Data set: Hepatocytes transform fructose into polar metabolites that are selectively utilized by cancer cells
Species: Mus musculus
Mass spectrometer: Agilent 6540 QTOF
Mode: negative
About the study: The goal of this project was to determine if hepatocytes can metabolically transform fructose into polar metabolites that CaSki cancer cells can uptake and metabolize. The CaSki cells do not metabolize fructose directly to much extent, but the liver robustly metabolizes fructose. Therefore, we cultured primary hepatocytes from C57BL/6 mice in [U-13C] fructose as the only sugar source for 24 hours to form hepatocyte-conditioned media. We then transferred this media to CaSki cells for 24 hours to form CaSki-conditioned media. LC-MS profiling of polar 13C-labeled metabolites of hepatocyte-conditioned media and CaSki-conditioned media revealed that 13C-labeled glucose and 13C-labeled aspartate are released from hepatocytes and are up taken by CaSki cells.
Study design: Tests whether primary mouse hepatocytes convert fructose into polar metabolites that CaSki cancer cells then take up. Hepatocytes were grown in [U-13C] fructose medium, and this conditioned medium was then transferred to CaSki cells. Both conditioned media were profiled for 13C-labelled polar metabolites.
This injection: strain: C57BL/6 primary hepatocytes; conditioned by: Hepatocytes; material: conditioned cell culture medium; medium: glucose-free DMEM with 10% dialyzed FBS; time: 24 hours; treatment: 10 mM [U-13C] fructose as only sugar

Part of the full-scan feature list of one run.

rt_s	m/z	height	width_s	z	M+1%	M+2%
170	101.987	3.3e3	21	-	-	-
171	123.992	2.9e3	7	-	-	-
172	61.989	3.5e4	9	-	-	-
172	146.969	1.7e4	8	-	-	-
173	333.096	1.2e4	10	1	25	9
173	162.956	2.2e3	10	-	-	-
175	182.987	4.0e3	49	-	-	-
182	115.005	3.2e3	11	-	-	-
183	208.122	6.1e3	9	-	-	-
194	255.985	4.4e3	20	-	-	-
196	372.109	1.8e4	12	1	24	14
196	111.021	2.7e3	13	-	-	-
196	377.126	2.6e3	11	1	30	-
197	323.027	3.2e3	13	-	-	-
198	150.014	4.5e4	9	1	8	-
198	234.004	3.8e3	13	-	-	-
198	271.960	2.9e3	23	-	-	-
198	132.050	2.3e3	13	-	-	-
198	375.119	2.1e3	9	-	-	-
199	212.021	2.9e4	14	-	-	-
199	190.013	1.3e4	16	-	-	-
199	301.046	9.0e3	11	-	-	-
199	342.101	3.1e3	20	-	-	-
199	446.064	2.6e3	10	1	23	-
200	128.038	1.4e6	14	1	6	2
200	257.082	7.5e4	11	1	13	4
200	279.064	4.7e4	11	1	13	4
200	227.995	8.7e3	15	1	16	16
200	295.037	7.1e3	8	-	-	-
200	430.090	4.1e3	9	1	21	-
200	213.020	3.9e3	22	1	24	-
200	234.002	3.8e3	18	-	-	-
200	452.071	2.6e3	11	-	-	-
200	339.001	2.6e3	17	-	-	-
201	249.978	7.9e3	35	-	-	-
201	317.021	3.7e3	11	1	18	-
201	168.031	2.4e3	17	-	-	-
201	597.087	2.1e3	9	-	-	-
202	165.995	6.2e3	16	-	-	-
202	205.987	2.9e3	19	-	-	-
203	685.209	4.0e3	27	-	-	-
203	444.977	2.2e3	113	-	-	-
208	315.101	3.3e3	11	-	-	-
209	144.033	3.4e4	12	-	-	-
209	126.022	5.1e3	11	-	-	-
210	153.033	3.8e3	13	1	14	-
213	164.075	2.5e5	11	1	11	-
213	204.068	2.7e3	11	-	-	-
214	351.137	4.4e3	11	1	24	-
215	248.059	2.9e3	13	-	-	-
217	228.937	2.1e3	43	-	-	-
218	151.000	2.5e3	31	-	-	-
219	60.993	3.9e4	10	-	-	-
219	59.026	3.0e4	10	-	-	-
219	103.018	3.0e4	10	1	4	-
219	204.916	6.9e3	94	-	-	-
220	200.945	2.1e3	18	-	-	-
221	187.078	2.1e3	11	-	-	-
222	72.993	5.5e3	149	-	-	-
224	244.915	2.7e3	51	-	-	-
224	174.960	2.6e3	111	-	-	-
229	182.988	4.4e3	39	-	-	-
244	200.944	2.3e3	43	-	-	-
244	685.209	2.0e3	17	-	-	-
245	130.089	3.4e5	15	1	7	-
245	170.084	2.5e3	22	-	-	-
245	174.962	2.1e3	15	-	-	-
246	283.168	4.5e3	16	1	19	-
246	699.613	3.5e3	18	1	52	-
247	137.038	3.4e3	24	-	-	-
247	299.143	2.2e3	17	-	-	-
247	217.098	2.0e3	10	-	-	-
248	216.099	3.1e3	22	-	-	-
248	219.103	3.0e3	15	-	-	-
249	214.079	2.7e3	11	-	-	-
253	256.240	2.3e3	42	-	-	-
257	195.046	8.2e3	33	1	9	-
259	151.027	7.0e3	15	-	-	-
263	171.070	3.9e3	33	-	-	-
264	162.079	2.1e3	24	-	-	-
270	182.988	4.9e3	62	-	-	-
271	149.997	2.9e4	173	-	-	-
271	78.919	2.1e3	25	-	-	-
273	182.934	1.4e4	103	-	-	-
274	142.920	2.4e3	22	-	-	-
274	299.142	2.1e3	23	1	27	-
275	130.089	3.2e5	18	1	7	1
275	140.923	2.3e3	24	-	-	-
275	260.893	2.0e3	23	-	-	-
276	283.167	2.9e3	21	-	-	-
276	200.943	2.2e3	30	-	-	-
276	214.073	2.1e3	26	-	-	-
277	80.917	2.0e3	24	-	-	-
278	230.048	2.1e3	26	-	-	-
280	220.890	4.1e3	85	-	-	-
286	138.944	2.8e3	104	-	-	-
289	260.898	2.0e3	7	-	-	-
290	166.057	4.4e3	99	-	-	-
293	116.961	4.4e4	110	-	-	-
293	198.908	4.9e3	71	-	-	-
